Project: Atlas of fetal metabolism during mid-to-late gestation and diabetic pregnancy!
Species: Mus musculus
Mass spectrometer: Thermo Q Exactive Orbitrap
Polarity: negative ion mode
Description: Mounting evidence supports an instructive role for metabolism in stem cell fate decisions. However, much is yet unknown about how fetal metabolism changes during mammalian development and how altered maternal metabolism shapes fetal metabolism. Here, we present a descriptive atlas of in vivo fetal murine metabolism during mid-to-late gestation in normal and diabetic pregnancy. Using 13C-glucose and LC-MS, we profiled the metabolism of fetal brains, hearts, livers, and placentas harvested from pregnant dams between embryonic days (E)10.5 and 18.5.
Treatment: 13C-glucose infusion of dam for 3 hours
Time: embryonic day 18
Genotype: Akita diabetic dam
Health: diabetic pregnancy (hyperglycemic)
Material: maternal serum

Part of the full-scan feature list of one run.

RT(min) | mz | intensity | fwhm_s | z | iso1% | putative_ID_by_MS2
1.44 | 885.546 | 2.9e6 | 14 | 1 | 47 |
1.44 | 971.568 | 1.0e6 | 14 | 1 | 58 |
1.44 | 465.302 | 7.6e5 | 20 | - | - |
1.49 | 866.551 | 5.4e6 | 19 | 1 | 48 |
1.49 | 697.288 | 5.1e6 | 20 | 1 | 39 |
1.49 | 818.552 | 3.3e6 | 28 | 1 | 51 |
1.49 | 653.298 | 2.6e6 | 22 | 1 | 37 |
1.49 | 842.551 | 2.0e6 | 22 | 1 | 60 |
1.49 | 485.309 | 1.4e6 | 22 | - | - |
1.49 | 485.251 | 1.3e6 | 28 | - | - |
1.49 | 894.582 | 1.3e6 | 19 | 1 | 58 |
1.49 | 870.583 | 1.1e6 | 19 | 1 | 59 |
1.49 | 311.294 | 9.5e5 | 22 | - | - |
1.49 | 469.247 | 7.1e5 | 25 | - | - |
1.53 | 485.280 | 3.2e8 | 22 | 1 | 32 |
1.53 | 283.263 | 9.7e7 | 22 | 1 | 19 |
1.53 | 547.280 | 8.9e7 | 22 | 1 | 33 |
1.53 | 311.167 | 2.1e7 | 19 | 1 | 19 | C17H27O3S-
1.53 | 325.183 | 1.8e7 | 19 | 1 | 20 | C18H29O3S-
1.53 | 327.231 | 1.3e7 | 19 | 1 | 25 |
1.53 | 339.198 | 9.1e6 | 22 | 1 | 20 |
1.53 | 269.248 | 2.6e6 | 19 | 1 | 17 |
1.53 | 280.137 | 2.3e6 | 14 | - | - |
1.53 | 485.000 | 2.0e6 | 17 | 1 | 33 |
1.53 | 265.147 | 2.0e6 | 19 | 1 | 15 |
1.53 | 329.247 | 1.7e6 | 22 | 1 | 28 |
1.53 | 227.111 | 1.3e6 | 25 | - | - |
1.53 | 470.255 | 1.3e6 | 22 | 1 | 33 |
1.53 | 336.326 | 1.1e6 | 22 | 1 | 29 |
1.53 | 255.243 | 1.1e6 | 27 | - | - |
1.53 | 279.110 | 9.8e5 | 14 | - | - |
1.53 | 298.941 | 9.2e5 | 14 | - | - |
1.53 | 307.263 | 9.0e5 | 19 | - | - |
1.53 | 846.583 | 7.9e5 | 33 | 1 | 55 |
1.53 | 121.321 | 7.3e5 | 22 | - | - |
1.53 | 281.124 | 6.8e5 | 16 | - | - |
1.58 | 255.232 | 3.2e8 | 19 | 1 | 17 |
1.58 | 279.232 | 1.3e8 | 19 | 1 | 19 |
1.58 | 281.247 | 9.1e7 | 19 | 1 | 19 |
1.58 | 253.216 | 3.0e7 | 16 | 1 | 18 |
1.58 | 277.216 | 1.7e7 | 19 | 1 | 18 |
1.58 | 447.132 | 1.1e7 | 19 | 1 | 21 |
1.58 | 297.151 | 8.6e6 | 16 | 1 | 16 | C16H25O3S-
1.58 | 449.148 | 8.4e6 | 19 | 1 | 21 |
1.58 | 303.232 | 5.0e6 | 19 | 1 | 19 |
1.58 | 241.216 | 3.3e6 | 16 | 1 | 12 |
1.58 | 227.163 | 2.3e6 | 16 | - | - |
1.58 | 251.200 | 1.7e6 | 16 | 1 | 24 |
1.58 | 308.294 | 1.7e6 | 27 | 1 | 20 |
1.58 | 297.242 | 1.3e6 | 16 | - | - |
1.58 | 485.563 | 1.2e6 | 22 | - | - |
1.58 | 267.232 | 1.2e6 | 22 | - | - |
1.58 | 301.215 | 1.1e6 | 19 | 1 | 34 |
1.58 | 305.247 | 1.1e6 | 19 | 1 | 19 |
1.58 | 321.172 | 1.0e6 | 19 | - | - |
1.58 | 239.200 | 8.2e5 | 14 | - | - |
1.58 | 484.988 | 7.1e5 | 19 | - | - |
1.58 | 322.237 | 6.4e5 | 22 | - | - |
1.58 | 536.502 | 6.2e5 | 14 | - | - |
1.58 | 299.258 | 6.0e5 | 19 | - | - |
1.62 | 280.263 | 3.9e8 | 25 | 1 | 19 | C18H34NO-
1.62 | 227.200 | 2.4e8 | 16 | 1 | 14 |
1.62 | 278.248 | 7.0e7 | 25 | 1 | 18 |
1.62 | 199.169 | 6.5e6 | 16 | 1 | 14 |
1.62 | 282.279 | 4.5e6 | 30 | 1 | 19 |
1.62 | 342.263 | 4.0e6 | 30 | 1 | 25 | C19H36NO4-
1.62 | 248.079 | 2.7e6 | 19 | 2 | 29 |
1.62 | 239.164 | 2.7e6 | 16 | 1 | 14 |
1.62 | 324.253 | 2.5e6 | 27 | 1 | 24 |
1.62 | 241.180 | 2.2e6 | 16 | - | - |
1.62 | 225.184 | 1.7e6 | 19 | - | - |
1.62 | 186.112 | 1.5e6 | 33 | - | - |
1.62 | 255.340 | 1.4e6 | 16 | 1 | 22 |
1.62 | 271.227 | 1.4e6 | 16 | - | - |
1.62 | 269.211 | 1.2e6 | 16 | - | - |
1.62 | 223.169 | 1.1e6 | 14 | - | - |
1.62 | 237.148 | 1.1e6 | 16 | - | - |
1.62 | 249.185 | 1.1e6 | 16 | - | - |
1.62 | 340.247 | 9.5e5 | 25 | - | - |
1.62 | 298.237 | 9.5e5 | 19 | - | - |
1.62 | 70.066 | 9.1e5 | 25 | - | - |
1.62 | 251.128 | 9.1e5 | 16 | - | - |
1.62 | 275.200 | 7.4e5 | 16 | - | - |
1.62 | 508.471 | 7.2e5 | 14 | - | - |
1.62 | 295.226 | 6.8e5 | 16 | - | - |
1.62 | 281.195 | 6.2e5 | 28 | - | - |
1.67 | 254.248 | 2.0e7 | 27 | 1 | 17 |
1.67 | 385.177 | 5.1e6 | 19 | 1 | 22 |
1.67 | 292.227 | 4.2e6 | 25 | 1 | 18 |
1.67 | 296.258 | 4.0e6 | 22 | 1 | 23 |
1.67 | 265.107 | 3.1e6 | 22 | 1 | 13 |
1.67 | 205.158 | 2.9e6 | 25 | - | - |
1.67 | 385.164 | 2.8e6 | 19 | 1 | 24 |
1.67 | 280.279 | 2.6e6 | 25 | 1 | 18 |
1.67 | 355.166 | 2.3e6 | 19 | 1 | 18 |
1.67 | 226.216 | 2.0e6 | 19 | - | - |
1.67 | 294.242 | 1.7e6 | 22 | 1 | 20 |
1.67 | 280.388 | 1.7e6 | 14 | 1 | 19 |
1.67 | 213.148 | 1.6e6 | 16 | - | - |
1.67 | 280.276 | 1.5e6 | 27 | 1 | 30 |
1.67 | 280.142 | 1.4e6 | 27 | 1 | 27 |
1.67 | 213.184 | 1.2e6 | 16 | - | - |
1.67 | 269.138 | 1.2e6 | 19 | - | - |
1.67 | 197.153 | 1.2e6 | 16 | - | - |
1.67 | 185.153 | 1.1e6 | 14 | - | - |
1.67 | 227.988 | 1.0e6 | 11 | - | - |
1.67 | 280.284 | 9.8e5 | 27 | - | - |
1.67 | 255.126 | 9.4e5 | 16 | - | - |
1.67 | 215.164 | 8.9e5 | 16 | - | - |
1.67 | 412.187 | 8.1e5 | 22 | - | - |
1.67 | 239.058 | 7.8e5 | 19 | - | - |
1.67 | 280.329 | 7.5e5 | 22 | - | - |
1.67 | 243.195 | 6.7e5 | 19 | - | - |
1.71 | 314.269 | 5.0e6 | 19 | 1 | 18 |
1.71 | 312.253 | 4.7e6 | 19 | 1 | 20 |
1.71 | 171.137 | 2.7e6 | 14 | - | - |
1.71 | 310.237 | 2.7e6 | 25 | 1 | 22 |
1.71 | 253.143 | 2.5e6 | 14 | 1 | 17 |
1.71 | 401.158 | 2.1e6 | 22 | 1 | 26 |
1.71 | 280.318 | 1.7e6 | 25 | - | - |
1.71 | 211.132 | 1.6e6 | 16 | - | - |
1.71 | 187.132 | 1.2e6 | 14 | - | - |
1.71 | 524.275 | 1.2e6 | 25 | 1 | 31 |
1.71 | 255.280 | 1.1e6 | 25 | - | - |
1.71 | 308.222 | 1.0e6 | 19 | - | - |
1.71 | 198.185 | 9.3e5 | 16 | - | - |
1.71 | 227.241 | 8.5e5 | 19 | - | - |
1.71 | 276.232 | 8.5e5 | 22 | - | - |
1.71 | 415.138 | 7.6e5 | 25 | - | - |
1.71 | 280.200 | 6.8e5 | 19 | - | - |
1.71 | 280.289 | 6.1e5 | 25 | - | - |
1.76 | 417.153 | 1.3e7 | 16 | 1 | 24 |
1.76 | 157.122 | 9.0e6 | 14 | 1 | 8 |
1.76 | 628.322 | 3.1e6 | 22 | 1 | 31 |
1.76 | 155.106 | 2.5e6 | 14 | - | - |
1.76 | 604.323 | 1.9e6 | 22 | 1 | 30 |
1.76 | 165.039 | 1.9e6 | 14 | - | - |
1.76 | 582.339 | 1.3e6 | 22 | 1 | 25 |
1.76 | 169.122 | 8.9e5 | 16 | - | - |
1.76 | 326.232 | 8.3e5 | 19 | - | - |
1.80 | 556.323 | 1.8e7 | 19 | 1 | 29 |
1.80 | 233.075 | 7.5e6 | 14 | 2 | 24 |
1.80 | 321.042 | 6.8e6 | 14 | 1 | 15 |
1.80 | 584.354 | 5.5e6 | 25 | 1 | 31 |
1.80 | 580.323 | 5.5e6 | 22 | 1 | 31 |
1.80 | 328.248 | 2.9e6 | 16 | - | - |
1.80 | 467.158 | 2.2e6 | 14 | 1 | 22 |
1.80 | 452.276 | 1.4e6 | 22 | 1 | 30 |
1.80 | 409.234 | 9.0e5 | 22 | 1 | 23 |
1.80 | 185.117 | 7.7e5 | 19 | - | - |
1.80 | 119.048 | 7.3e5 | 17 | - | - |
1.80 | 280.298 | 6.6e5 | 22 | - | - |
1.80 | 480.307 | 6.3e5 | 25 | 1 | 33 |
1.80 | 200.128 | 6.1e5 | 22 | - | - |
1.85 | 199.005 | 3.1e7 | 17 | 1 | 8 |
1.85 | 361.200 | 7.8e6 | 14 | 1 | 21 | C21H29O5-
1.85 | 148.951 | 5.8e6 | 14 | - | - |
1.85 | 143.106 | 4.0e6 | 14 | 1 | 7 |
1.85 | 170.117 | 2.0e6 | 14 | - | - |
1.85 | 242.175 | 1.0e6 | 8 | - | - |
1.85 | 433.148 | 6.7e5 | 19 | - | - |
1.85 | 465.142 | 6.6e5 | 14 | - | - |
1.85 | 359.185 | 6.2e5 | 14 | - | - |
1.89 | 239.175 | 5.6e6 | 14 | 1 | 13 |
1.89 | 345.205 | 2.2e6 | 17 | 1 | 23 |
1.89 | 431.132 | 2.1e6 | 14 | 1 | 27 |
1.89 | 227.175 | 2.0e6 | 8 | - | - |
1.89 | 159.101 | 1.6e6 | 11 | - | - |
1.89 | 232.067 | 1.4e6 | 11 | - | - |
1.89 | 142.098 | 9.5e5 | 8 | - | - |
1.89 | 285.205 | 7.8e5 | 11 | - | - |
1.89 | 145.122 | 7.0e5 | 11 | - | - |
1.89 | 156.026 | 6.4e5 | 8 | - | - |
1.89 | 343.190 | 6.3e5 | 17 | - | - |
1.89 | 253.071 | 5.8e5 | 11 | - | - |
1.94 | 129.090 | 7.4e6 | 11 | - | - |
1.94 | 187.005 | 6.5e6 | 14 | 1 | 8 |
1.94 | 153.018 | 4.9e6 | 11 | 1 | 8 |
1.94 | 377.268 | 2.2e6 | 11 | 1 | 24 |
1.94 | 514.282 | 1.2e6 | 14 | - | - |
1.94 | 171.101 | 1.2e6 | 14 | - | - |
1.94 | 283.190 | 8.0e5 | 11 | - | - |
1.94 | 213.159 | 7.6e5 | 8 | - | - |
1.94 | 141.090 | 7.4e5 | 17 | - | - |
1.94 | 300.180 | 7.1e5 | 8 | - | - |
1.94 | 347.221 | 7.0e5 | 11 | - | - |
1.99 | 199.144 | 4.4e7 | 8 | 1 | 10 |
1.99 | 129.054 | 3.8e7 | 11 | 1 | 6 | C6H9O3-
1.99 | 115.075 | 2.0e7 | 8 | - | - |
1.99 | 135.043 | 1.9e7 | 20 | 1 | 8 |
1.99 | 190.143 | 1.4e7 | 11 | 1 | 10 |
1.99 | 204.065 | 7.5e6 | 8 | - | - |
1.99 | 172.096 | 5.9e6 | 8 | 1 | 8 |
1.99 | 275.068 | 5.6e6 | 8 | - | - |
1.99 | 182.044 | 5.0e6 | 8 | - | - |
1.99 | 254.115 | 4.6e6 | 11 | 1 | 11 |
1.99 | 181.133 | 2.9e6 | 8 | - | - |
1.99 | 184.096 | 1.5e6 | 11 | - | - |
1.99 | 257.175 | 1.4e6 | 11 | - | - |
1.99 | 299.112 | 1.3e6 | 14 | - | - |
